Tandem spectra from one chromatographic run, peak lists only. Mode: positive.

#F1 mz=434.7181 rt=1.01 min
msms <- data.frame(mz = c(84.0816, 116.0713, 127.0877, 143.0839, 169.0974, 171.0782, 197.1019, 201.1225, 207.1100, 218.0945, 240.1718, 243.1112, 244.1284, 256.1336, 257.1969, 257.9956, 268.1281, 289.1727, 299.1520, 307.1279, 313.1630, 313.6794, 314.1576, 318.1622, 323.1577, 343.8092, 347.6835, 348.1860, 361.6956, 365.1260, 376.1448, 384.2017, 408.6846, 415.2131, 427.2432, 428.2385),
  intensity = c(506, 520, 311, 302, 999, 557, 780, 283, 260, 307, 339, 492, 627, 348, 302, 265, 302, 325, 274, 330, 348, 265, 427, 283, 269, 293, 414, 339, 330, 265, 418, 353, 316, 325, 845, 283))

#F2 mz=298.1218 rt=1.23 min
msms <- data.frame(mz = c(85.0287, 86.0965, 91.0546, 97.0345, 101.0579, 103.0538, 110.0341, 119.0732, 120.0803, 123.0491, 132.0777, 133.0839, 135.0300, 144.0780, 149.0429, 149.0714, 152.0567, 153.0543, 155.0865, 156.0825, 161.1154, 166.0720, 167.0748, 171.9794, 190.1409, 198.0906, 207.1238, 211.0938, 234.1112, 252.1222, 253.1538, 260.0864, 262.1053, 280.1238),
  intensity = c(35, 37, 37, 27, 43, 35, 47, 27, 130, 27, 116, 69, 114, 32, 54, 26, 999, 32, 32, 37, 20, 465, 24, 23, 23, 32, 21, 20, 148, 52, 23, 24, 67, 27))

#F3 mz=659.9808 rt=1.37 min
msms <- data.frame(mz = c(85.0398, 97.0277, 103.0437, 166.0864, 183.0771, 202.1219, 209.1279, 225.1643, 227.0462, 244.1244, 245.1309, 246.1346, 293.0407, 293.1071, 294.1486, 295.1352, 298.1389, 307.1761, 331.1564, 340.0859, 347.1476, 359.0940, 369.1440, 369.1753, 378.1778, 383.2274, 385.2334, 391.0605, 417.0568, 472.1060, 489.5506, 500.2411, 504.3117, 512.6755, 549.7094, 576.2812),
  intensity = c(94, 98, 96, 113, 94, 150, 96, 98, 94, 89, 96, 999, 143, 96, 89, 98, 120, 122, 115, 127, 115, 101, 136, 94, 185, 89, 91, 89, 103, 103, 94, 89, 91, 108, 124, 155))

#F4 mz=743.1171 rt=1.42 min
msms <- data.frame(mz = c(98.0611, 103.0552, 105.0701, 106.0746, 122.0974, 127.0383, 220.0218, 227.1424, 235.1414, 270.0858, 280.1209, 295.1668, 311.0568, 343.1301, 386.9951, 394.1786, 415.9706, 416.9690, 422.0689, 442.0968, 463.9901, 466.2050, 477.9889, 503.1281, 514.7290, 539.8148, 541.0153, 550.2095, 566.1074, 579.7085, 599.0699, 622.0281, 623.0293, 625.5615, 666.7031, 677.9671),
  intensity = c(34, 31, 127, 45, 320, 39, 30, 30, 33, 25, 31, 26, 45, 25, 27, 25, 33, 30, 26, 34, 26, 30, 28, 30, 40, 29, 26, 27, 28, 37, 26, 999, 113, 34, 35, 34))

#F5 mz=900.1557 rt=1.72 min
msms <- data.frame(mz = c(116.0716, 136.0761, 262.1066, 279.1354, 280.1369, 540.6685, 576.1183),
  intensity = c(223, 221, 75, 999, 146, 20, 21))

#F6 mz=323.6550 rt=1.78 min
msms <- data.frame(mz = c(84.0797, 86.0956, 98.0580, 110.0721, 116.0716, 129.1011, 133.0900, 148.0606, 151.0955, 152.1152, 153.0727, 161.0767, 164.0752, 175.0860, 181.1118, 183.1481, 187.1067, 195.0760, 211.1462, 213.1231, 219.0744, 220.0528, 221.1408, 227.0973, 228.0861, 231.1274, 241.1579, 249.1400, 253.7865, 268.1509, 271.1858, 273.0856, 276.8979, 293.0415, 311.1788, 317.2116),
  intensity = c(179, 302, 56, 226, 168, 95, 55, 68, 56, 57, 58, 59, 60, 54, 64, 260, 54, 63, 174, 999, 54, 60, 71, 54, 57, 204, 54, 139, 60, 65, 54, 54, 55, 57, 56, 59))

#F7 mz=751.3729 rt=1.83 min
msms <- data.frame(mz = c(126.0548, 226.0854, 226.1239, 230.0811, 242.1890, 243.9227, 244.1695, 254.1198, 263.1789, 288.0774, 301.1846, 320.2012, 334.1178, 344.1644, 357.0810, 380.1657, 406.1537, 437.1225, 469.2766, 511.6162, 513.2351, 515.2308, 526.2916, 532.7186, 540.4608, 553.9529, 555.7078, 599.5497, 602.0291, 603.0344, 609.6614, 611.4208, 627.4234, 637.5516, 701.4424, 751.3741),
  intensity = c(62, 85, 117, 77, 68, 73, 233, 67, 64, 70, 213, 62, 62, 68, 67, 67, 80, 67, 100, 70, 68, 109, 98, 80, 76, 64, 64, 62, 82, 82, 79, 68, 64, 70, 82, 999))

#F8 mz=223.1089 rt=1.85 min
msms <- data.frame(mz = c(86.0621, 86.9371, 91.0512, 103.0528, 103.9353, 112.9589, 118.0611, 118.9196, 120.0814, 120.1388, 121.0365, 121.0629, 121.0824, 126.9691, 130.0191, 133.0538, 134.0643, 136.9330, 140.0396, 146.0595, 147.0459, 149.0556, 151.0860, 152.0436, 166.0822, 170.0492, 176.1060, 178.1321, 179.1170, 181.1310, 183.9104, 184.9722, 186.9881, 190.9711, 198.0093, 217.1333),
  intensity = c(29, 38, 31, 104, 34, 36, 47, 59, 999, 47, 31, 42, 102, 39, 34, 38, 48, 50, 39, 25, 29, 30, 40, 27, 86, 35, 39, 43, 40, 47, 37, 30, 27, 57, 37, 35))

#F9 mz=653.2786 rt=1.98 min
msms <- data.frame(mz = c(85.0280, 119.0504, 136.0748, 152.0544, 193.0950, 203.1030, 211.1086, 213.0939, 217.0823, 230.0853, 237.1215, 247.1032, 254.1150, 265.1238, 288.1152, 291.0764, 298.0988, 336.1277, 344.1213, 362.1382, 363.1306, 380.1432, 381.1565, 398.1464, 405.1739, 419.9880, 423.1859, 451.1801, 482.9438, 485.2584, 500.0399, 529.1283, 564.9365, 565.2348, 613.2272, 635.2474),
  intensity = c(54, 66, 798, 58, 53, 999, 79, 62, 175, 66, 114, 93, 56, 104, 82, 74, 52, 57, 92, 384, 79, 489, 82, 54, 67, 60, 76, 134, 52, 57, 73, 54, 58, 54, 59, 56))

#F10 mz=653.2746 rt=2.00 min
msms <- data.frame(mz = c(82.0293, 116.0689, 136.0763, 137.0727, 142.1065, 169.0676, 189.0905, 192.0985, 203.1022, 204.1069, 213.0131, 215.9603, 217.0792, 227.0785, 241.0919, 247.1109, 254.0770, 255.0921, 265.1176, 270.1096, 288.1189, 362.1326, 364.1373, 380.1420, 389.1663, 406.1731, 408.8637, 423.1920, 434.1785, 451.1832, 455.2009, 538.1410, 572.9619, 575.6576, 606.8587, 653.2756),
  intensity = c(48, 52, 406, 87, 83, 63, 116, 45, 999, 167, 46, 53, 112, 54, 54, 122, 53, 59, 160, 50, 194, 360, 64, 376, 46, 58, 47, 87, 57, 280, 47, 54, 46, 62, 46, 51))

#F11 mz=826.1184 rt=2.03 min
msms <- data.frame(mz = c(146.0605, 170.0595, 188.0712, 189.0745, 205.0974, 280.1219, 622.0292, 623.0316, 624.0342),
  intensity = c(30, 22, 306, 54, 202, 30, 999, 97, 34))

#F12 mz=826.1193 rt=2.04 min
msms <- data.frame(mz = c(146.0603, 188.0714, 189.0758, 205.0973, 622.0295, 623.0364, 624.0389),
  intensity = c(35, 303, 61, 179, 999, 171, 32))

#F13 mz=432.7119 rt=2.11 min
msms <- data.frame(mz = c(101.0742, 110.0739, 127.0388, 132.0838, 143.1152, 146.0599, 147.0614, 155.0554, 155.1245, 157.0938, 159.1033, 169.0994, 186.0634, 188.0707, 189.0735, 190.0702, 197.1221, 205.1001, 210.0520, 215.1360, 217.1309, 227.0794, 239.1399, 245.0907, 247.1008, 253.0319, 262.0673, 262.1039, 277.1273, 278.1335, 304.8511, 310.0514, 328.1631, 329.1133, 388.9810, 405.6756),
  intensity = c(35, 51, 37, 55, 42, 168, 44, 35, 43, 34, 43, 40, 40, 999, 81, 34, 39, 198, 41, 67, 34, 277, 35, 46, 41, 35, 42, 49, 39, 51, 50, 37, 54, 41, 34, 43))

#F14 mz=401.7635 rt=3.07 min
msms <- data.frame(mz = c(87.1011, 110.0724, 115.9589, 116.0701, 120.0802, 133.9747, 140.0639, 152.1654, 158.9267, 166.0625, 183.1483, 199.1505, 211.1454, 223.1615, 224.1519, 229.1575, 230.1581, 233.1399, 234.1255, 235.1268, 251.1496, 252.1525, 261.1371, 268.9737, 279.1552, 288.1982, 296.2445, 338.2310, 339.9334, 347.2330, 364.2371, 365.2425, 365.3706, 369.2083, 376.2001, 377.2050),
  intensity = c(98, 265, 51, 160, 96, 57, 54, 59, 67, 267, 66, 51, 177, 244, 62, 999, 208, 193, 494, 91, 857, 188, 187, 51, 90, 52, 51, 72, 52, 63, 541, 158, 53, 52, 415, 81))

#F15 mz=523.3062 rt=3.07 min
msms <- data.frame(mz = c(75.0428, 85.0827, 86.0962, 107.0613, 110.0705, 113.0735, 120.0787, 151.0987, 161.0709, 162.0004, 200.1388, 211.1470, 223.1555, 229.1547, 230.1688, 244.0974, 251.1491, 252.1530, 284.9123, 339.1582, 347.6774, 364.1261, 365.1952, 374.2346, 383.4305, 393.1770, 443.7544, 448.2301, 451.2301, 455.1909, 462.2843, 476.2429, 494.2476, 495.2413, 496.2446, 500.6707),
  intensity = c(42, 43, 59, 46, 73, 46, 42, 37, 45, 44, 75, 59, 113, 999, 50, 117, 131, 62, 37, 47, 38, 39, 52, 37, 38, 38, 37, 46, 39, 39, 51, 83, 116, 62, 55, 45))

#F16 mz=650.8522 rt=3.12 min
msms <- data.frame(mz = c(86.0964, 102.0575, 120.0832, 134.0610, 155.0780, 201.1259, 202.1337, 212.1158, 213.0999, 217.0817, 217.1403, 229.1597, 230.1172, 231.1162, 245.1293, 257.1411, 263.1350, 269.1531, 298.1440, 300.1897, 337.2164, 338.2313, 339.1694, 342.1904, 357.1792, 365.2165, 393.2118, 452.7710, 456.2362, 565.3646, 582.3431, 594.3353, 609.3285, 617.3052, 622.2972, 625.3174),
  intensity = c(219, 126, 184, 128, 104, 321, 98, 109, 104, 129, 195, 133, 999, 109, 193, 139, 104, 97, 128, 248, 151, 186, 197, 108, 109, 213, 108, 100, 139, 126, 109, 102, 118, 100, 113, 122))

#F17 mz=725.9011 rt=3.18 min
msms <- data.frame(mz = c(84.0450, 86.0973, 101.0723, 148.0610, 169.1384, 197.1304, 202.1187, 209.0917, 217.1336, 230.1135, 245.1139, 246.1173, 247.1209, 296.1955, 342.1810, 355.1656, 356.1490, 361.2148, 381.2188, 395.2646, 409.2046, 455.2657, 472.2928, 486.2726, 507.2935, 508.2848, 525.3060, 526.3044, 555.3342, 556.3338, 583.3222, 584.3276, 606.3608, 607.3563, 624.3741, 625.3736),
  intensity = c(45, 67, 47, 36, 29, 42, 25, 36, 29, 61, 999, 138, 27, 92, 42, 64, 39, 33, 29, 55, 51, 50, 42, 30, 49, 37, 82, 26, 51, 32, 267, 112, 107, 47, 203, 85))

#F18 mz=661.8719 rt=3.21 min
msms <- data.frame(mz = c(86.0961, 101.0706, 136.0763, 169.1366, 193.0995, 195.1164, 197.1334, 209.0973, 245.1136, 246.1145, 297.1916, 297.6983, 298.1521, 298.1805, 299.1794, 324.1459, 342.1898, 343.1835, 383.6862, 397.2444, 442.2650, 455.2632, 470.5118, 472.2812, 473.2960, 478.3008, 496.3129, 497.3138, 524.2910, 555.3303, 583.3157, 584.3318, 585.3398, 586.7936, 593.3710, 594.3682),
  intensity = c(164, 91, 32, 47, 32, 36, 32, 50, 999, 161, 55, 41, 34, 61, 34, 36, 90, 41, 34, 146, 35, 76, 35, 59, 34, 42, 61, 116, 33, 64, 149, 77, 58, 37, 47, 42))

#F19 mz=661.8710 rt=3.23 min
msms <- data.frame(mz = c(84.0430, 86.0975, 110.0721, 132.1082, 148.0593, 205.1367, 210.0949, 220.9772, 222.8887, 227.1839, 229.1595, 245.0695, 245.1120, 246.1147, 299.1834, 343.1815, 350.1723, 356.1577, 358.2112, 367.2643, 389.1738, 397.2492, 406.0583, 438.7295, 455.2617, 456.3004, 496.3129, 540.5736, 557.2069, 565.2653, 583.3087, 583.3595, 584.3177, 593.3806, 598.3589, 619.2872),
  intensity = c(151, 232, 111, 120, 184, 120, 116, 118, 111, 127, 214, 142, 999, 293, 210, 175, 114, 109, 111, 116, 122, 243, 114, 111, 125, 118, 319, 107, 140, 149, 225, 122, 186, 208, 120, 129))

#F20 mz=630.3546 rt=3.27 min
msms <- data.frame(mz = c(110.0696, 150.0568, 183.1487, 187.1075, 188.1112, 199.1511, 229.1554, 230.1558, 244.0937, 249.1264, 251.1531, 326.1758, 344.1505, 366.1969, 405.2159, 428.2614, 458.1862, 461.2894, 462.2868, 571.2693, 583.3226, 607.3117),
  intensity = c(48, 39, 28, 152, 23, 24, 999, 92, 48, 51, 57, 21, 25, 32, 26, 21, 100, 29, 30, 44, 55, 28))

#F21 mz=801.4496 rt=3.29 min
msms <- data.frame(mz = c(84.0457, 86.0963, 104.0506, 130.0534, 147.0780, 183.1471, 187.1144, 217.0812, 217.1329, 234.1013, 243.1417, 260.1610, 261.1302, 261.1640, 316.1506, 324.2297, 470.2975, 471.2973, 472.3059, 559.2585, 566.8013, 567.7969, 615.3280, 615.8354, 647.3486, 657.8696, 671.8672, 672.3301, 672.3734, 672.8722, 673.3247, 680.4407, 714.4050, 728.4128, 770.5374, 801.4511),
  intensity = c(132, 127, 98, 100, 560, 89, 87, 231, 102, 160, 104, 696, 107, 143, 102, 322, 999, 437, 129, 97, 209, 93, 184, 88, 105, 111, 249, 99, 120, 105, 102, 160, 118, 222, 87, 238))

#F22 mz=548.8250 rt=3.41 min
msms <- data.frame(mz = c(101.0704, 140.0700, 169.0634, 197.1265, 198.1390, 199.1460, 202.1147, 211.1503, 212.0999, 217.1344, 228.0545, 245.1328, 268.2130, 296.1910, 303.6806, 327.1666, 333.0634, 342.1801, 343.1900, 360.1846, 361.2136, 367.2712, 376.2223, 393.2533, 395.2694, 397.2473, 398.2443, 408.2271, 409.2077, 435.0308, 473.2769, 474.2792, 478.2944, 508.2896, 525.3035, 531.3128),
  intensity = c(117, 136, 97, 608, 124, 217, 176, 109, 197, 335, 102, 351, 100, 430, 100, 188, 276, 129, 108, 113, 144, 310, 307, 174, 290, 160, 144, 156, 111, 165, 999, 249, 99, 149, 278, 115))

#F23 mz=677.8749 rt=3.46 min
msms <- data.frame(mz = c(86.0984, 116.0726, 129.0988, 133.0320, 136.0778, 150.0602, 171.1489, 199.1088, 199.1436, 213.1004, 217.1409, 219.0995, 227.1060, 242.1473, 249.1276, 268.1308, 292.1530, 298.2169, 308.0491, 326.1698, 327.1749, 340.1652, 342.1862, 343.1852, 364.8868, 397.1972, 440.7691, 455.2721, 456.2619, 475.2225, 486.2603, 537.3023, 583.3217, 584.3484, 585.2690, 639.3805),
  intensity = c(180, 98, 105, 165, 172, 221, 325, 227, 999, 96, 156, 96, 239, 111, 199, 111, 87, 408, 136, 248, 194, 98, 341, 112, 96, 91, 89, 87, 112, 509, 87, 96, 698, 94, 102, 140))

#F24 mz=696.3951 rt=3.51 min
msms <- data.frame(mz = c(84.0479, 86.0959, 116.0747, 120.0811, 131.1150, 132.9863, 153.1049, 169.1354, 195.1156, 200.1379, 214.1513, 226.1249, 228.1408, 229.1551, 245.1143, 246.1188, 308.2018, 311.1817, 342.1823, 343.1842, 355.2386, 358.2174, 373.7061, 381.2177, 427.2757, 455.2615, 456.2640, 486.2721, 517.3058, 525.2943, 567.0705, 573.3063, 583.3248, 613.8290, 638.3619, 655.3123),
  intensity = c(242, 222, 122, 212, 115, 115, 122, 240, 122, 711, 199, 117, 122, 145, 999, 245, 224, 166, 184, 214, 125, 268, 122, 122, 150, 168, 130, 178, 135, 168, 133, 117, 313, 155, 454, 133))

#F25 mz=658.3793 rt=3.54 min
msms <- data.frame(mz = c(126.0556, 181.0986, 196.1108, 197.1277, 230.1140, 245.1151, 246.1132, 258.1514, 296.1971, 308.2020, 345.1961, 358.2066, 416.2434, 424.7421, 428.1971, 440.2648, 455.2667, 457.2160, 468.2876, 472.2915, 486.2763, 509.3263, 522.3414, 524.3004, 537.3051, 541.3049, 542.0115, 555.3234, 573.9052, 581.8124, 583.3183, 584.3401, 597.3871, 610.3704, 638.3798, 650.3922),
  intensity = c(74, 110, 83, 94, 66, 999, 114, 67, 101, 96, 105, 131, 67, 103, 74, 116, 91, 84, 72, 79, 88, 76, 118, 70, 90, 80, 73, 135, 81, 124, 196, 136, 69, 70, 120, 90))

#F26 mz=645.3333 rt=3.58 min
msms <- data.frame(mz = c(86.0974, 150.0592, 152.0518, 169.1359, 185.0913, 199.1058, 200.1315, 217.0927, 222.8940, 228.1307, 240.1014, 324.9290, 352.8511, 378.9452, 394.2090, 396.8661, 399.1069, 403.1017, 405.9048, 416.0550, 461.1679, 480.7722, 482.9855, 497.2332, 497.9212, 517.2553, 525.9373, 541.8992, 549.4173, 561.7825, 600.3100, 605.1480, 610.8213, 611.2520, 624.3594, 625.8087),
  intensity = c(598, 999, 458, 346, 896, 336, 430, 411, 448, 402, 402, 373, 579, 373, 373, 439, 346, 402, 458, 458, 355, 514, 355, 411, 448, 411, 383, 364, 383, 766, 598, 336, 411, 504, 346, 336))

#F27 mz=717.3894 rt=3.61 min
msms <- data.frame(mz = c(86.0963, 169.1349, 170.1354, 195.1153, 197.1310, 209.0942, 213.0883, 245.1133, 246.1172, 292.1290, 310.1401, 311.1460, 342.1865, 355.1698, 381.2136, 382.2188, 409.2057, 410.2157, 411.2167, 455.2665, 456.2652, 472.2887, 480.2829, 486.2618, 508.2782, 509.2814, 579.3456, 583.3222, 584.3309, 585.3210, 607.3443, 608.3491, 609.3452, 662.8685, 682.3889, 683.3854),
  intensity = c(110, 124, 51, 49, 75, 49, 51, 999, 60, 84, 240, 65, 78, 97, 299, 57, 673, 102, 105, 246, 80, 82, 196, 64, 732, 210, 70, 632, 137, 79, 253, 95, 63, 51, 110, 90))

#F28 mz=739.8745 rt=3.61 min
msms <- data.frame(mz = c(84.0807, 136.0783, 147.0783, 213.1110, 217.1370, 229.1608, 265.1507, 275.1312, 285.1564, 381.2124, 404.2338, 412.1542, 475.2088, 478.2646, 502.9690, 509.2875, 536.3393, 552.7319, 582.2848, 607.3245, 614.3003, 617.3058, 617.7532, 630.3132, 641.9769, 674.7694, 705.8303, 714.4362, 720.5276, 723.2504, 727.3512, 730.8733, 736.3626, 736.8688, 737.3665, 739.8685),
  intensity = c(120, 234, 137, 112, 237, 157, 117, 120, 105, 254, 137, 115, 130, 107, 162, 110, 130, 117, 125, 112, 162, 189, 142, 187, 107, 125, 169, 150, 147, 117, 242, 127, 760, 767, 999, 618))

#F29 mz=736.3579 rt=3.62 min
msms <- data.frame(mz = c(84.0448, 86.0941, 102.0543, 110.0727, 112.0530, 140.0709, 226.1411, 240.1315, 244.1104, 245.1144, 284.1353, 310.1434, 351.8985, 407.1996, 409.2043, 421.2567, 468.8988, 502.2605, 510.2758, 519.2959, 533.2498, 542.7401, 559.7870, 587.2733, 589.3646, 592.2973, 597.9255, 599.1635, 603.7599, 614.3082, 623.3120, 624.8053, 633.6552, 634.2720, 714.3464, 736.3635),
  intensity = c(64, 68, 58, 104, 58, 67, 76, 61, 64, 118, 64, 68, 82, 104, 139, 67, 67, 58, 64, 82, 69, 60, 74, 67, 58, 58, 61, 67, 72, 58, 100, 72, 122, 65, 104, 999))

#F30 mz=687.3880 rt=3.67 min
msms <- data.frame(mz = c(86.0975, 114.0902, 149.0177, 152.0839, 175.0107, 183.1506, 187.1098, 188.1200, 189.1237, 211.1523, 215.1050, 223.1528, 226.0830, 227.1029, 245.1906, 255.1812, 342.2364, 343.2490, 349.7963, 352.1923, 361.1993, 370.8940, 382.8830, 441.1983, 455.2251, 459.1696, 460.2280, 460.8719, 461.2885, 478.8819, 540.3617, 565.3017, 565.7951, 608.3067, 608.7866, 612.2432),
  intensity = c(437, 198, 125, 117, 115, 608, 440, 115, 117, 181, 640, 117, 117, 122, 235, 139, 999, 137, 112, 122, 161, 130, 144, 125, 120, 142, 220, 127, 173, 115, 154, 247, 166, 144, 134, 122))

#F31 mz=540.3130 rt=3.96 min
msms <- data.frame(mz = c(95.0882, 120.0804, 132.1067, 142.0941, 148.0043, 169.1358, 264.9321, 279.1686, 331.9290, 342.1809, 369.3020, 377.2434, 393.2417, 395.2546, 396.2647, 409.2186, 410.2120, 413.2699, 414.2597, 432.8083, 448.1053, 473.2427, 473.2777, 480.2611, 484.2459, 485.2556, 486.2542, 487.2506, 492.3314, 502.2627, 503.2674, 504.2480, 508.2783, 520.2668, 521.2684, 538.2799),
  intensity = c(84, 141, 70, 88, 691, 186, 77, 106, 63, 214, 65, 91, 88, 567, 206, 86, 90, 396, 139, 79, 80, 65, 69, 73, 785, 206, 159, 90, 86, 999, 92, 130, 99, 301, 87, 500))

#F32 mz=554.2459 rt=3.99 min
msms <- data.frame(mz = c(142.9528, 146.1029, 148.0054, 164.9672, 170.9019, 184.1192, 268.1988, 282.0384, 284.1035, 312.8880, 327.8908, 336.8635, 391.8053, 431.2650, 444.1651, 444.8431, 445.0024, 449.2316, 484.2530, 496.2514, 500.2104, 503.1982, 506.2399, 507.1768, 518.2232, 518.2720, 519.2283, 520.2729, 522.0676, 536.2327, 537.2394, 538.2321, 538.2757, 550.1971, 554.2443),
  intensity = c(14, 17, 13, 10, 16, 13, 14, 12, 11, 11, 12, 15, 12, 11, 10, 13, 11, 11, 13, 10, 31, 14, 11, 10, 24, 13, 12, 16, 23, 166, 51, 36, 21, 13, 999))

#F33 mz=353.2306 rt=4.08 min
msms <- data.frame(mz = c(84.9595, 110.9783, 125.0735, 138.0665, 140.0694, 141.0947, 142.8993, 148.1198, 150.1286, 152.0581, 154.9152, 181.0906, 190.9683, 201.1661, 205.0974, 205.1407, 215.1790, 229.0701, 237.1048, 243.0924, 250.9364, 253.0782, 256.0742, 260.0694, 260.8792, 287.1799, 287.8473, 288.1146, 288.9829, 310.9387, 314.9191, 322.9789, 342.1355, 346.0297, 351.1954, 353.2277),
  intensity = c(71, 100, 102, 113, 77, 79, 90, 142, 92, 107, 86, 117, 96, 88, 73, 127, 79, 84, 77, 73, 136, 115, 105, 105, 69, 117, 69, 100, 142, 90, 107, 98, 88, 111, 84, 999))

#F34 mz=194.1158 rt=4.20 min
msms <- data.frame(mz = c(79.0575, 84.9606, 105.0716, 107.0503, 116.9330, 118.9179, 129.0707, 135.0455, 136.0458, 136.9338, 140.9322, 149.9374, 150.1065, 151.0260, 151.9700, 152.0834, 172.9473, 192.1014),
  intensity = c(70, 75, 90, 999, 94, 53, 73, 630, 70, 64, 55, 59, 79, 64, 62, 44, 105, 95))

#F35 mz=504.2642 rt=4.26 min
msms <- data.frame(mz = c(110.0648, 135.0784, 145.0299, 294.1560, 301.9123, 310.7941, 315.1036, 318.3428, 366.9628, 370.2326, 374.8227, 386.9434, 387.9895, 393.1146, 397.0162, 408.7487, 424.2445, 447.2374, 450.2333, 458.2546, 462.2655, 469.2531, 480.2607, 483.9574, 486.2598, 488.2414, 501.4938, 502.3181, 504.2648),
  intensity = c(30, 25, 28, 21, 33, 31, 27, 22, 32, 41, 21, 23, 30, 45, 19, 30, 55, 24, 19, 26, 45, 39, 19, 33, 124, 19, 25, 30, 999))

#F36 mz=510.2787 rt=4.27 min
msms <- data.frame(mz = c(84.0788, 118.9133, 140.0671, 159.0903, 164.9214, 188.1350, 189.9054, 224.0050, 240.9602, 246.0970, 258.1446, 282.9005, 296.8936, 299.7882, 307.0915, 312.9386, 316.9512, 319.2443, 362.1722, 368.8137, 376.8803, 394.2690, 395.1156, 398.8252, 416.0081, 426.7763, 428.2578, 451.1173, 455.2753, 456.2431, 466.7197, 470.2519, 472.2245, 474.2844, 490.2321, 510.2769),
  intensity = c(78, 46, 60, 56, 65, 56, 55, 80, 48, 61, 61, 83, 68, 53, 55, 53, 60, 50, 78, 58, 71, 60, 68, 66, 75, 58, 66, 61, 51, 138, 50, 46, 51, 61, 68, 999))

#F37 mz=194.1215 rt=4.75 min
msms <- data.frame(mz = c(82.9334, 84.9351, 84.9618, 91.0521, 95.9566, 98.0585, 104.0101, 105.0711, 107.0484, 108.0511, 118.9203, 120.9840, 121.0124, 125.0460, 130.0357, 131.9486, 133.9669, 135.0447, 135.0739, 136.0470, 147.0973, 149.1566, 155.0391, 159.0096, 168.8985, 170.8565, 170.9111, 176.0697, 191.9600, 192.1044, 194.1178),
  intensity = c(36, 36, 26, 38, 51, 54, 25, 83, 747, 124, 40, 34, 43, 44, 57, 21, 42, 999, 52, 33, 42, 38, 34, 21, 63, 34, 83, 44, 38, 33, 49))

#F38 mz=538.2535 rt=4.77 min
msms <- data.frame(mz = c(147.0299, 174.0387, 184.0694, 251.1247, 269.1842, 281.1228, 291.1243, 294.1780, 298.8708, 306.8399, 328.8578, 329.2734, 340.1883, 354.8194, 356.9323, 389.0608, 389.2055, 407.2053, 414.8269, 418.1036, 422.4375, 428.8031, 429.8247, 466.2672, 475.0003, 478.1256, 481.1356, 502.2300, 503.2140, 504.6081, 518.1469, 519.3297, 520.2262, 520.4949, 521.2440, 538.2505),
  intensity = c(70, 102, 55, 51, 63, 116, 102, 93, 85, 97, 53, 49, 72, 70, 74, 87, 89, 76, 68, 93, 76, 55, 57, 108, 59, 61, 95, 243, 140, 150, 80, 76, 63, 76, 155, 999))

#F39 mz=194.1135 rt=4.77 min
msms <- data.frame(mz = c(98.0646, 99.9880, 107.0487, 108.0510, 127.1315, 132.0826, 133.0632, 134.9838, 135.0441, 136.0494, 137.0482, 141.9767, 154.9432, 155.9730, 162.0356, 167.0575, 177.0897),
  intensity = c(76, 51, 367, 46, 61, 46, 56, 49, 999, 299, 45, 63, 89, 55, 56, 61, 38))

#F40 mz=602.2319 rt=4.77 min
msms <- data.frame(mz = c(130.0401, 174.0533, 227.0152, 266.1580, 294.9756, 310.8647, 311.8726, 361.0327, 386.8160, 391.1377, 447.9824, 457.1680, 458.8675, 468.8787, 472.9253, 476.9768, 486.9724, 491.2269, 537.7836, 544.2163, 544.2679, 545.2700, 546.2659, 547.2735, 558.1625, 578.2321, 600.1969),
  intensity = c(156, 93, 110, 83, 60, 85, 135, 110, 100, 63, 90, 123, 103, 73, 80, 63, 50, 78, 103, 75, 999, 399, 256, 143, 75, 100, 68))

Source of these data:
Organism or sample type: Prevotella denticola
MS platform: maXis
Study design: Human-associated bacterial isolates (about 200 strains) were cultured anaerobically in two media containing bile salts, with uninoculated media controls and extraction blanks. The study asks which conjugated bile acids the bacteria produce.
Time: 72 h anaerobic incubation
Method: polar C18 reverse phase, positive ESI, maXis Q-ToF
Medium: fecal culture medium with bile salts
Material: bacterial culture
Extract: methanol
Strain: Prevotella denticola F0289, Oral Taxon 291
Study: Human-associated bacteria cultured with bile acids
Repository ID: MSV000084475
